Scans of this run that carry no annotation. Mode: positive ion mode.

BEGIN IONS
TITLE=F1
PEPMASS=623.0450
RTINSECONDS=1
289.946 5
331.952 8
393.974 17
413.978 10
415.973 15
455.987 19
457.985 6
475.996 15
477.990 34
540.007 100
541.007 15
558.016 28
END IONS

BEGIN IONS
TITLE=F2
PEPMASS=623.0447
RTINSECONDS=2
289.945 7
331.955 11
351.962 6
353.958 8
393.972 21
413.976 15
415.969 12
455.988 23
457.982 8
475.995 19
477.989 41
478.989 5
540.007 100
541.011 12
558.016 31
END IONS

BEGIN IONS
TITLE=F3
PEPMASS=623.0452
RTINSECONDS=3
289.945 5
331.952 6
351.963 6
353.955 5
393.971 15
413.978 10
415.974 10
455.988 13
457.982 7
475.991 15
477.990 33
478.990 6
540.007 100
541.008 11
558.017 28
END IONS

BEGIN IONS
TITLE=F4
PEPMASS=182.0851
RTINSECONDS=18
65.039 5
77.038 7
91.055 100
92.058 6
95.049 25
105.045 6
107.049 22
109.064 6
119.049 14
136.075 14
END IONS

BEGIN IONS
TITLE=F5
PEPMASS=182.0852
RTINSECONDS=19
65.039 8
77.039 16
91.054 100
92.058 6
95.049 30
105.045 5
107.049 29
117.058 3
118.065 4
119.049 18
123.044 7
136.076 8
END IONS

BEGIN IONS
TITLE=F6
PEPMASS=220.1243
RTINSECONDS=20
84.082 5
110.975 7
119.035 26
121.051 8
130.064 5
136.061 9
148.061 100
220.121 11
END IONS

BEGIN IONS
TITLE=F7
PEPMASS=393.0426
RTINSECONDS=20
110.975 7
128.986 4
138.970 13
156.981 100
157.984 4
174.992 97
175.995 4
193.003 66
194.008 3
211.012 8
275.007 17
293.018 7
END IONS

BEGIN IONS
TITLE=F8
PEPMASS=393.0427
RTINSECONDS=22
110.975 11
138.971 9
156.981 100
174.992 87
193.003 70
211.013 15
275.005 23
293.019 5
END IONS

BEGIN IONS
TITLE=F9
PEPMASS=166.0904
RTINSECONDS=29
77.038 21
79.055 7
84.960 5
91.055 18
93.070 3
95.049 6
102.047 5
103.055 100
104.056 6
105.046 8
118.066 3
120.081 35
END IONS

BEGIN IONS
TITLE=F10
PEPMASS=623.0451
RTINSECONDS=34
289.945 6
331.958 8
351.961 8
393.972 20
413.979 11
415.972 13
455.988 13
457.984 7
475.995 22
477.990 30
540.007 100
541.009 15
558.016 34
END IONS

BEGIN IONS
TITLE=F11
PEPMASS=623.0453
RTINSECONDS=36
331.957 8
351.956 6
393.972 15
413.976 9
415.972 12
455.988 12
457.985 5
475.995 20
477.990 36
540.006 100
541.007 10
558.016 34
END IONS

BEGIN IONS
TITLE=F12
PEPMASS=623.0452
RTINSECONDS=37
289.944 6
331.954 7
351.958 6
353.956 5
373.965 5
393.971 12
395.965 4
413.977 10
415.974 11
455.990 14
457.981 4
475.991 20
477.990 34
540.006 100
541.008 12
558.016 30
END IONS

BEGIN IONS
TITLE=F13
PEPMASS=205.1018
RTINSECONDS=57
89.038 3
91.055 34
103.055 3
115.055 55
116.060 11
117.058 37
118.065 100
119.068 6
127.055 4
128.049 3
130.065 29
132.081 25
142.065 27
143.073 54
144.080 22
146.060 28
159.093 4
170.059 6
END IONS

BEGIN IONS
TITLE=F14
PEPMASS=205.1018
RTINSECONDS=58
91.054 28
103.054 5
115.054 58
116.058 11
117.058 42
118.065 100
119.069 7
130.065 28
132.081 24
140.049 4
142.065 28
143.073 63
144.080 19
145.083 3
146.060 26
170.059 7
END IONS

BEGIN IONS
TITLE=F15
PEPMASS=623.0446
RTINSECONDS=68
287.951 4
289.943 5
331.954 9
333.951 5
351.962 5
393.971 17
413.978 7
415.975 8
455.990 18
457.986 8
475.993 18
477.987 34
540.008 100
541.011 9
558.017 28
END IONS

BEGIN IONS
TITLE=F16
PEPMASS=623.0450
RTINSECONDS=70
287.947 5
289.944 7
311.947 4
331.953 7
351.965 7
373.965 5
393.971 16
413.976 13
415.972 15
455.988 18
457.983 4
475.994 27
477.989 35
540.005 100
541.012 15
558.015 32
559.017 4
END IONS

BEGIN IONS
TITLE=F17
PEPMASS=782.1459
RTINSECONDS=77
143.072 4
144.081 100
145.085 13
157.083 8
161.107 27
622.026 19
623.033 5
END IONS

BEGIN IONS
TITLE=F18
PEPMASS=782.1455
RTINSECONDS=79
144.081 100
145.083 10
157.085 5
161.108 21
162.111 4
622.028 16
END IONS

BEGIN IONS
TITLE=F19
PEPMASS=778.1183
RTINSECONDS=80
144.081 100
145.084 10
157.089 6
161.107 31
162.110 5
622.026 30
END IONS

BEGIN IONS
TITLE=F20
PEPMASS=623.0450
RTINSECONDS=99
289.941 4
290.931 5
331.956 11
351.959 9
393.969 16
413.979 13
415.971 20
455.986 18
457.987 6
475.992 19
477.990 37
540.005 100
541.011 11
558.017 30
END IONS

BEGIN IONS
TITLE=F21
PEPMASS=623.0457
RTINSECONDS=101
291.940 4
331.957 12
351.958 6
393.971 16
395.966 5
413.980 14
415.971 13
455.989 20
457.982 6
475.991 16
477.991 37
478.990 5
540.007 100
541.007 12
558.017 32
559.015 6
END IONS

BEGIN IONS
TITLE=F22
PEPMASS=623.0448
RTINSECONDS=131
289.942 5
331.955 6
333.950 5
351.958 4
393.970 13
395.968 6
413.978 9
415.974 10
455.990 18
457.985 5
475.995 21
477.988 31
540.006 100
541.012 10
558.017 32
559.026 4
END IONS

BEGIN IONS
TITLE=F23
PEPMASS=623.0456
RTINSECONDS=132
290.010 5
311.946 5
351.959 6
353.957 5
373.962 5
393.969 14
413.979 11
415.971 11
455.989 14
475.994 17
477.986 27
540.006 100
541.011 10
558.017 30
END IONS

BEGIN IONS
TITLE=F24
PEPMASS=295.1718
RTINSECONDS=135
91.055 53
92.057 10
109.063 7
119.049 39
120.052 8
131.000 5
136.076 100
137.079 5
158.924 8
END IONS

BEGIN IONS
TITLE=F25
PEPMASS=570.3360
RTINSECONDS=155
70.066 16
129.068 6
129.099 6
155.082 6
183.112 7
186.084 18
212.100 12
215.139 100
216.139 7
228.134 7
240.135 7
254.146 9
257.125 12
257.164 8
285.160 13
328.198 19
356.191 19
570.329 10
END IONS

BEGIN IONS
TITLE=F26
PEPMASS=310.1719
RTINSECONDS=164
91.054 20
119.049 36
120.052 3
147.044 39
157.041 4
163.038 5
164.047 7
175.039 81
176.043 8
179.071 6
191.033 4
207.066 43
208.068 5
235.060 4
236.068 5
251.091 100
252.094 13
END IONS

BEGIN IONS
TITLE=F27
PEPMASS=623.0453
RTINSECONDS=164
289.944 7
290.931 7
329.958 6
333.949 6
351.962 5
353.953 6
393.972 21
413.975 12
415.972 13
455.988 11
457.987 5
475.993 15
477.988 35
540.008 100
541.009 10
558.020 24
END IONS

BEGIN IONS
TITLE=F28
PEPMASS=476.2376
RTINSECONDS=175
84.082 3
145.028 3
177.055 20
178.058 4
221.081 100
222.086 14
223.085 4
417.153 4
END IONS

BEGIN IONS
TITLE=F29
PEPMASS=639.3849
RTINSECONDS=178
141.103 5
169.096 11
183.150 4
195.115 6
199.181 6
227.173 10
245.113 28
246.117 6
280.206 6
325.154 3
341.964 4
342.166 100
343.168 17
344.174 7
413.203 12
453.035 4
561.282 4
602.047 5
END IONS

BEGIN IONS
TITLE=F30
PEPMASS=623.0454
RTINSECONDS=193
289.948 5
291.941 5
311.947 4
331.953 8
351.966 4
353.955 4
393.970 21
413.974 9
415.975 10
455.988 15
457.982 4
475.995 23
477.988 34
478.991 7
540.007 100
541.012 11
558.018 34
559.032 4
END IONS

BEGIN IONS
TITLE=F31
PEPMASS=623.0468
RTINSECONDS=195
125.991 7
291.940 4
331.957 7
351.959 5
353.954 5
393.972 14
413.977 10
415.970 9
455.988 14
457.985 4
475.995 15
477.991 43
478.985 9
540.007 100
541.010 8
558.017 27
END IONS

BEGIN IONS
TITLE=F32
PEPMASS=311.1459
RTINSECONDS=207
77.039 8
107.049 100
108.051 3
118.064 21
130.066 7
132.083 6
143.075 5
144.080 10
146.060 46
158.927 3
170.061 6
188.071 27
END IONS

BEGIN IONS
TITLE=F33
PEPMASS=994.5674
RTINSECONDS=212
644.015 5
768.380 100
769.382 51
770.374 6
END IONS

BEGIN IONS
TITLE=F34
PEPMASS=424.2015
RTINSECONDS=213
84.958 5
124.074 14
180.102 100
181.105 14
296.160 6
303.172 8
328.061 5
END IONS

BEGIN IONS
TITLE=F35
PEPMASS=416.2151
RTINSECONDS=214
73.028 6
107.050 21
121.029 19
165.055 100
166.058 10
167.068 6
183.079 8
188.073 6
192.038 9
207.065 85
208.070 7
211.076 16
239.069 15
251.091 55
263.095 7
313.113 8
357.132 47
358.137 8
END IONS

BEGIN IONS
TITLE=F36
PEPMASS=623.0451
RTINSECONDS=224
289.946 7
291.945 5
331.956 8
351.958 6
352.953 5
353.954 6
393.971 19
413.974 9
415.971 13
455.985 16
457.983 6
475.993 23
477.990 38
478.990 5
540.006 100
541.018 8
558.017 28
559.017 5
END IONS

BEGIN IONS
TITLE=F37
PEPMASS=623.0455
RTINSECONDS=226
269.937 5
291.940 5
331.954 14
351.959 9
393.968 25
413.977 9
415.973 15
416.960 5
455.989 15
457.982 8
475.996 15
477.001 5
477.987 44
540.007 100
541.008 14
558.016 40
END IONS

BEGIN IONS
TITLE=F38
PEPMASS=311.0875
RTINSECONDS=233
65.039 4
92.050 40
93.056 4
108.045 73
109.049 5
124.050 4
126.065 4
127.050 4
141.053 11
154.061 20
155.069 7
156.011 29
156.077 100
157.080 8
173.058 10
218.023 7
230.079 6
245.103 7
END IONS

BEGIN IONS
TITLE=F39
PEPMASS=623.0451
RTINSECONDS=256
125.992 5
289.951 5
290.930 4
309.953 5
331.951 8
351.960 7
353.958 5
393.971 24
413.977 10
415.973 16
455.987 17
457.986 5
475.994 25
477.990 34
540.007 100
541.013 15
558.015 28
END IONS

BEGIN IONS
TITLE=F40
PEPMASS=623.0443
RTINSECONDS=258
125.991 7
311.949 6
329.963 5
331.953 8
351.961 7
353.953 4
373.963 4
393.970 18
413.977 13
415.974 10
455.987 14
457.987 6
475.996 20
477.992 49
540.007 100
541.010 11
558.014 36
559.019 5
END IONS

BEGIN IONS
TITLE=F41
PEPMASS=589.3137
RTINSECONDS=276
299.138 9
333.194 7
343.163 16
346.190 11
348.211 27
349.212 10
392.198 28
406.208 19
407.212 8
421.237 36
422.238 7
447.213 6
462.200 6
463.208 7
464.218 100
465.224 91
466.234 32
467.241 22
END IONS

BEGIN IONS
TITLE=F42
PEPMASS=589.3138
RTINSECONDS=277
299.140 8
333.178 11
343.166 9
346.191 16
348.207 28
349.211 9
392.203 5
405.200 8
406.213 25
407.211 7
421.240 16
422.237 8
447.215 5
462.204 9
464.219 100
465.226 79
466.227 27
467.235 8
END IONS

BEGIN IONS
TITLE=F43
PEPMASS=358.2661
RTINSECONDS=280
67.055 12
81.070 37
85.028 8
85.066 10
95.085 100
107.087 6
119.085 10
137.132 20
140.919 7
144.103 7
167.020 5
215.180 5
232.920 6
312.024 12
END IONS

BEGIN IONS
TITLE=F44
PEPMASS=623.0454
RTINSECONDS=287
289.943 6
351.958 9
393.975 15
413.977 12
415.970 14
455.988 14
457.981 6
475.994 17
477.992 34
540.007 100
541.004 10
558.015 32
END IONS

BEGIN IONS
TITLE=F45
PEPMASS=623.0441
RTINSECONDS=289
331.955 7
351.959 9
393.972 18
413.971 13
415.976 15
455.993 16
457.983 5
475.994 22
477.991 39
478.982 6
540.006 100
541.006 12
558.017 26
END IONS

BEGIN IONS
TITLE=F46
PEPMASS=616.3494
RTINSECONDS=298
89.060 77
117.044 24
133.084 93
136.075 24
144.077 85
155.102 27
166.090 42
177.112 100
188.101 60
251.079 46
254.144 36
277.096 23
284.134 53
353.951 25
475.987 31
477.985 37
507.274 30
540.010 70
END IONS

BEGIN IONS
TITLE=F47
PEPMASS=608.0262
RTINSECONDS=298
80.057 10
87.043 10
89.059 38
102.068 36
124.080 44
131.071 10
133.086 100
144.078 36
146.093 22
155.100 38
166.090 38
175.095 8
177.112 68
188.101 29
193.109 10
199.123 15
210.117 17
221.137 12
END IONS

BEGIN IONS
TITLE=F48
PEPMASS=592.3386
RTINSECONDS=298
73.029 18
80.054 17
89.059 37
102.068 34
111.071 8
124.080 26
133.086 100
144.077 18
146.093 10
155.101 8
166.089 20
177.113 43
188.105 13
254.142 19
301.153 28
302.154 8
303.167 8
437.230 8
END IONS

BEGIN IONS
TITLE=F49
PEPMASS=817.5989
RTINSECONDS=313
337.256 4
355.263 100
356.268 23
357.273 7
373.274 100
374.279 26
375.284 5
391.284 7
END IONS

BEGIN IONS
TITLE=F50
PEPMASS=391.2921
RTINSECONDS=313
93.069 15
95.085 15
107.085 12
119.084 25
133.104 15
135.116 15
145.098 20
147.116 18
157.100 16
159.117 33
161.133 18
171.117 22
199.148 12
213.163 41
245.152 12
261.188 12
355.261 100
356.270 15
END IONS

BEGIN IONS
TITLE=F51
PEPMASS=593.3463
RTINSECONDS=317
124.076 8
180.101 100
181.105 7
303.169 47
304.174 6
336.889 4
343.168 20
344.173 7
346.180 3
468.248 7
506.819 3
END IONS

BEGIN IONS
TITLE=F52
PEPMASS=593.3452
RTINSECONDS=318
124.075 5
180.102 100
181.105 14
303.171 71
304.176 12
343.165 19
344.171 11
468.250 11
469.253 5
END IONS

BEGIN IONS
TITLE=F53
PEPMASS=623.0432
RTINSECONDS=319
125.992 5
289.940 6
331.955 15
351.959 7
353.956 6
393.972 20
413.976 11
415.977 8
455.988 23
457.979 6
475.992 19
477.991 33
540.006 100
541.003 10
558.016 31
559.018 6
END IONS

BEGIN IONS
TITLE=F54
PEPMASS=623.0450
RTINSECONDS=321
269.939 5
289.941 9
331.955 12
351.958 5
353.959 6
373.963 6
393.968 13
413.978 13
415.969 5
455.990 22
457.984 5
475.996 22
477.989 36
478.992 6
540.005 100
541.012 14
558.013 37
559.009 6
END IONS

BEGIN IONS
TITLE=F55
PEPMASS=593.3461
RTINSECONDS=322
124.076 7
180.102 100
181.105 11
303.170 59
304.173 11
343.165 11
344.174 9
468.248 10
END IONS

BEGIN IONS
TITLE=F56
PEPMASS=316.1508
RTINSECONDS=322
121.091 5
124.048 4
124.079 11
166.085 8
178.937 5
180.102 100
181.108 18
182.050 5
188.029 6
204.035 19
214.920 6
222.041 28
224.060 6
240.056 17
240.917 4
258.065 14
259.082 5
305.123 4
END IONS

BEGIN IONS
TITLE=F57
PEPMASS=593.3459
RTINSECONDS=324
124.076 7
180.102 100
181.105 8
303.171 60
304.173 10
343.167 13
344.170 10
468.247 7
END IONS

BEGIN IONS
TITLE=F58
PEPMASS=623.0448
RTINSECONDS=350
331.952 10
333.945 5
351.960 7
391.973 5
393.970 20
413.980 12
415.973 10
416.959 5
455.990 19
475.994 18
477.992 32
478.991 8
540.004 100
541.006 11
558.015 34
559.018 6
END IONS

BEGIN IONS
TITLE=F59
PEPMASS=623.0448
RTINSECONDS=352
125.992 6
331.955 14
351.960 10
353.954 4
393.972 11
413.979 9
415.974 9
455.990 16
457.984 9
475.990 16
477.991 32
540.008 100
541.006 11
542.008 5
558.015 25
END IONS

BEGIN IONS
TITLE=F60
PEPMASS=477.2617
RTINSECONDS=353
145.102 3
395.229 27
396.245 5
397.228 4
413.236 32
414.232 7
431.248 51
432.250 17
433.256 8
449.257 100
450.261 25
451.258 4
467.264 15
END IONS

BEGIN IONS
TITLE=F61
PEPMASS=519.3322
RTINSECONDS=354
302.222 4
378.872 4
413.239 8
414.235 4
431.247 46
432.251 7
433.251 6
449.257 100
450.261 32
451.274 6
467.271 16
468.267 5
475.312 7
519.331 5
END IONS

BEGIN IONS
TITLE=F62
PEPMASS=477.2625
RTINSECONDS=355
395.227 12
413.238 23
414.239 5
431.247 68
432.251 18
433.252 3
449.258 100
450.260 31
451.264 8
467.270 16
468.274 5
END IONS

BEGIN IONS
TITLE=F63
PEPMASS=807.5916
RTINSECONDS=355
357.276 6
415.282 100
416.284 33
417.303 10
431.255 7
433.291 21
434.294 13
725.158 5
END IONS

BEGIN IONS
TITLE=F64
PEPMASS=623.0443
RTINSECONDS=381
289.944 7
290.927 4
331.953 7
333.949 6
351.960 10
393.971 21
413.975 11
415.971 11
455.988 13
475.994 25
477.992 35
478.982 8
494.000 5
540.006 100
541.007 11
558.016 32
559.025 4
END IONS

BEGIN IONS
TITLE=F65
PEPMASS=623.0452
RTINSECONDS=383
331.954 13
333.955 5
351.962 5
393.968 22
413.981 5
415.972 9
455.988 11
457.980 5
475.991 19
477.992 30
478.991 5
495.999 5
540.006 100
541.004 16
558.021 25
END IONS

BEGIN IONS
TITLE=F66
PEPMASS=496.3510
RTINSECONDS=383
86.098 5
125.000 7
149.132 6
184.074 100
185.077 16
313.276 14
314.275 6
348.336 5
383.956 4
END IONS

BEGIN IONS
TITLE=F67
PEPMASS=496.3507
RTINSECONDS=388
86.095 7
104.107 22
125.000 13
184.074 100
185.077 3
END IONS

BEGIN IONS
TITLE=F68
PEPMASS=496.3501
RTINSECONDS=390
86.097 12
87.099 3
104.107 31
125.000 17
184.074 100
258.107 4
313.273 7
END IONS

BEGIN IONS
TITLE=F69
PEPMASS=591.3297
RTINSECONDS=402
180.103 43
200.939 5
297.161 4
299.130 7
301.156 100
302.156 9
303.171 11
373.226 4
466.231 8
END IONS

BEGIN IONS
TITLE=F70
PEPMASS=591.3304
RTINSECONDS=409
104.107 7
180.102 29
301.155 100
302.161 13
303.171 18
387.107 7
467.244 5
END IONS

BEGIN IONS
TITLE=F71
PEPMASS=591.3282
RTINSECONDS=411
152.010 5
180.101 38
181.113 5
301.154 100
302.160 17
303.172 23
304.168 4
466.230 4
467.233 5
487.250 8
588.385 7
END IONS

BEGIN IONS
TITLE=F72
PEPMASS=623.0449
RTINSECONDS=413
269.939 7
289.944 10
331.951 8
333.950 6
351.954 6
353.953 5
371.966 9
393.973 17
413.972 10
414.960 5
415.972 12
455.986 15
457.985 10
475.995 24
477.991 40
540.008 100
541.009 14
558.019 28
END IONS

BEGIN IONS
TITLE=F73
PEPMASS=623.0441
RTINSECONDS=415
289.946 7
331.953 8
351.962 5
353.957 5
393.968 20
395.976 5
413.982 10
415.973 16
455.986 14
456.987 5
457.981 5
475.990 19
477.989 37
540.007 100
541.010 15
558.015 26
559.020 7
602.028 5
END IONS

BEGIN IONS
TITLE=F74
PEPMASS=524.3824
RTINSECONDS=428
104.107 24
125.001 4
184.073 100
185.077 6
341.307 4
506.359 6
END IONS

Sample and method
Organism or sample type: Homo sapiens
Mass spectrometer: maXis
Preparation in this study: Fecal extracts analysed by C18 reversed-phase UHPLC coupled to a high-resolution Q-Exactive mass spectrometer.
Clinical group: Crohn's disease
Material: feces
Data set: IBD Severity Part 2 Human Samples
